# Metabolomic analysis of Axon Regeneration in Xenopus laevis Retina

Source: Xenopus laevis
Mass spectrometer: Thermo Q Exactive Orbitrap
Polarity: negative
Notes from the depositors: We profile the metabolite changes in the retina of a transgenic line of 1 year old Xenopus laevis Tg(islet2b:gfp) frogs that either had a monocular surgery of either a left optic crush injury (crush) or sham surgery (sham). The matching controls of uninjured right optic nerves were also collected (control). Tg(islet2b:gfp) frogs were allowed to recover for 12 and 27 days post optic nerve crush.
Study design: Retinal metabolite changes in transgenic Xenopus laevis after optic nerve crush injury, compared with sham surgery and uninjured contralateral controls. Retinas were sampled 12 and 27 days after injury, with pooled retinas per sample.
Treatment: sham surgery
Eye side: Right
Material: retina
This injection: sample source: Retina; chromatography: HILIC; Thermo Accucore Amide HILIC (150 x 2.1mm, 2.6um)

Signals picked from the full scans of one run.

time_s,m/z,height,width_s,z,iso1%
255,188.0152,1.1e5,17,-,-
256,246.1248,2.3e5,14,-,-
256,91.4906,1.4e5,15,-,-
257,156.0557,1.7e5,5,-,-
257,90.5180,1.4e5,12,-,-
257,87.7258,1.1e5,18,-,-
257,789.5457,1.0e5,14,-,-
257,228.0101,6.9e4,8,-,-
258,201.1222,1.5e5,24,-,-
258,105.9593,9.9e4,13,-,-
258,173.8282,8.7e4,15,-,-
258,162.0859,8.1e4,23,-,-
259,171.8307,1.3e5,15,-,-
259,192.0331,1.1e5,21,-,-
259,128.0343,1.1e5,54,-,-
259,789.5324,1.0e5,41,-,-
259,789.5151,8.7e4,16,-,-
259,127.0139,8.1e4,16,-,-
259,133.0132,7.6e4,16,-,-
259,146.0449,6.2e4,26,-,-
259,179.8396,6.2e4,6,-,-
259,174.0877,5.8e4,8,-,-
260,215.1380,1.9e5,30,-,-
260,181.8368,6.4e4,9,-,-
261,182.0219,2.1e5,10,-,-
261,197.8024,1.4e5,9,-,-
261,101.0232,1.4e5,49,-,-
261,530.3021,1.3e5,16,-,-
261,558.3150,9.7e4,4,-,-
261,87.7272,9.3e4,26,-,-
262,136.8907,2.3e5,12,-,-
262,98.0235,1.9e5,57,-,-
262,92.9268,1.2e5,8,-,-
262,172.8418,1.1e5,8,-,-
262,91.0304,8.1e4,19,-,-
262,184.0190,7.0e4,6,-,-
263,172.0833,2.9e5,13,-,-
263,115.0390,2.3e5,52,-,-
263,250.1117,2.3e5,10,-,-
263,309.1017,1.9e5,12,-,-
263,293.1146,1.8e5,15,-,-
263,130.0135,1.4e5,13,-,-
263,129.0183,1.0e5,49,-,-
263,198.8393,9.8e4,7,-,-
263,128.0172,9.3e4,9,-,-
263,181.0807,8.1e4,16,-,-
265,556.3179,2.3e5,14,-,-
265,156.0557,2.3e5,12,-,-
265,236.0959,2.2e5,14,-,-
265,258.8191,2.0e5,15,-,-
265,222.0801,2.0e5,6,-,-
265,256.8220,2.0e5,10,-,-
265,381.1603,1.9e5,6,-,-
265,253.8269,1.8e5,13,-,-
265,528.2867,1.6e5,9,-,-
265,196.8423,1.4e5,15,-,-
265,195.8157,1.4e5,10,-,-
265,244.9854,1.4e5,57,-,-
265,128.9319,1.2e5,15,-,-
265,174.8388,1.2e5,7,-,-
265,206.0125,1.2e5,7,-,-
265,209.0613,1.1e5,7,-,-
265,219.8451,8.8e4,15,-,-
265,130.9563,7.9e4,10,-,-
265,260.8162,5.6e4,8,-,-
266,124.9903,2.5e5,5,-,-
266,174.0451,1.8e5,9,-,-
266,90.5178,1.2e5,17,-,-
266,102.0184,1.2e5,70,-,-
266,91.4912,1.2e5,6,-,-
266,329.0913,7.7e4,7,-,-
267,94.9893,2.1e5,36,-,-
267,92.9736,1.9e5,62,-,-
267,261.8133,1.3e5,9,-,-
267,252.1088,8.9e4,8,-,-
267,170.8324,8.7e4,8,-,-
267,441.4433,8.3e4,7,-,-
267,70.9447,5.1e4,10,-,-
268,131.0339,2.4e5,17,-,-
268,121.0284,2.1e5,32,-,-
268,164.8387,1.5e5,5,-,-
268,158.0814,1.5e5,15,-,-
268,194.0665,5.7e4,7,-,-
269,161.0712,8.9e4,42,-,-
270,136.9088,3.2e5,13,-,-
270,441.6815,3.1e5,7,-,-
270,439.6845,2.8e5,4,-,-
270,229.8840,2.7e5,4,-,-
270,443.6787,2.6e5,3,-,-
270,366.8696,2.3e5,5,-,-
270,231.8811,2.1e5,4,-,-
270,165.8432,2.1e5,6,-,-
270,177.8441,2.1e5,8,-,-
270,179.8413,1.9e5,14,-,-
270,126.8799,1.9e5,14,-,-
270,199.7996,1.8e5,4,-,-
270,207.9308,1.7e5,3,-,-
270,233.9306,1.6e5,8,-,-
270,169.8733,1.5e5,14,-,-
270,127.8691,1.3e5,4,-,-
270,228.9939,1.3e5,29,-,-
270,125.8720,1.3e5,7,-,-
270,187.9282,1.3e5,12,-,-
270,172.0923,1.2e5,10,-,-
270,171.8703,9.3e4,21,-,-
270,133.0397,9.2e4,30,-,-
270,879.1748,8.9e4,10,-,-
271,789.5620,1.6e5,9,-,-
271,192.0508,1.4e5,51,-,-
272,265.8511,1.5e5,9,-,-
272,263.9576,1.4e5,6,-,-
272,83.0242,1.2e5,10,-,-
272,311.9750,7.4e4,25,-,-
272,179.8396,7.4e4,8,-,-
273,91.4905,7.9e4,10,-,-
273,174.8642,7.5e4,10,-,-
273,127.0139,6.4e4,8,-,-
274,91.0267,2.2e5,14,-,-
274,144.9909,1.6e5,22,-,-
274,126.9793,1.4e5,48,-,-
274,176.8361,9.4e4,25,-,-
274,129.0295,7.7e4,7,-,-
274,128.0172,7.3e4,8,-,-
274,267.8481,7.3e4,7,-,-
274,162.0190,6.4e4,8,-,-
275,166.8324,2.8e5,16,-,-
275,156.0557,1.4e5,4,-,-
275,143.0340,1.3e5,37,-,-
275,299.8663,1.2e5,25,-,-
275,497.7269,8.2e4,5,-,-
275,490.0720,7.0e4,7,-,-
275,70.6144,4.3e4,10,-,-
276,500.2790,2.0e5,8,-,-
276,127.0390,1.6e5,16,-,-
276,297.8693,1.6e5,7,-,-
276,138.0187,1.3e5,32,-,-
276,478.2941,1.1e5,13,-,-
276,178.8333,1.0e5,14,-,-
276,195.0505,9.0e4,25,-,-
276,135.9119,8.0e4,6,-,-
277,221.8003,3.1e5,4,-,-
277,212.9789,2.8e5,14,-,-
277,421.2272,2.8e5,5,-,-
277,125.8981,2.7e5,6,-,-
277,157.8717,2.7e5,5,-,-
277,158.9778,2.6e5,7,-,-
277,336.0782,2.5e5,5,-,-
277,157.8703,2.4e5,5,-,-
277,231.9315,2.4e5,17,-,-
277,498.2633,2.2e5,10,-,-
277,195.8057,2.2e5,5,-,-
277,264.1357,2.1e5,4,-,-
277,191.9232,2.0e5,12,-,-
277,248.9734,1.7e5,8,-,-
277,352.0731,1.7e5,8,-,-
277,181.8992,1.7e5,8,-,-
277,207.9183,1.5e5,5,-,-
277,141.8671,1.5e5,5,-,-
277,126.9348,1.5e5,52,-,-
277,159.8686,1.5e5,6,-,-
277,181.0361,1.4e5,9,-,-
277,165.0005,1.4e5,8,-,-
277,789.5499,1.4e5,6,-,-
277,208.9876,1.4e5,5,-,-
277,225.7957,1.3e5,6,-,-
277,245.9474,1.3e5,6,-,-
277,325.1846,1.2e5,7,-,-
277,177.8649,1.2e5,6,-,-
277,258.9161,1.2e5,6,-,-
277,127.8963,1.2e5,7,-,-
277,277.1308,1.2e5,6,-,-
277,293.1762,1.2e5,13,-,-
277,144.9424,1.1e5,9,-,-
277,564.3311,9.8e4,13,-,-
277,173.0813,9.6e4,13,-,-
277,68.0376,6.2e4,5,-,-
278,99.0075,3.2e5,37,-,-
278,265.1482,2.7e5,7,-,-
278,194.9238,2.7e5,12,-,-
278,262.9762,2.4e5,5,-,-
278,159.8779,1.8e5,6,-,-
278,197.8893,1.5e5,5,-,-
278,194.9881,1.4e5,6,-,-
278,206.9441,1.3e5,12,-,-
278,142.8957,1.1e5,5,-,-
278,587.3190,7.2e4,7,-,-
278,878.4979,6.5e4,13,-,-
279,90.9912,2.6e5,6,-,-
279,68.9944,1.9e5,25,-,-
279,588.3313,1.5e5,13,-,-
279,165.8357,6.9e4,6,-,-
280,287.0846,1.8e5,10,-,-
280,139.0012,8.2e4,7,-,-
280,311.1690,6.4e4,5,-,-
281,91.0951,1.4e5,5,-,-
281,87.7278,1.3e5,31,-,-
281,162.0859,6.8e4,17,-,-
282,111.0188,1.9e5,58,-,-
282,172.0939,7.8e4,10,-,-
282,309.1017,5.9e4,6,-,-
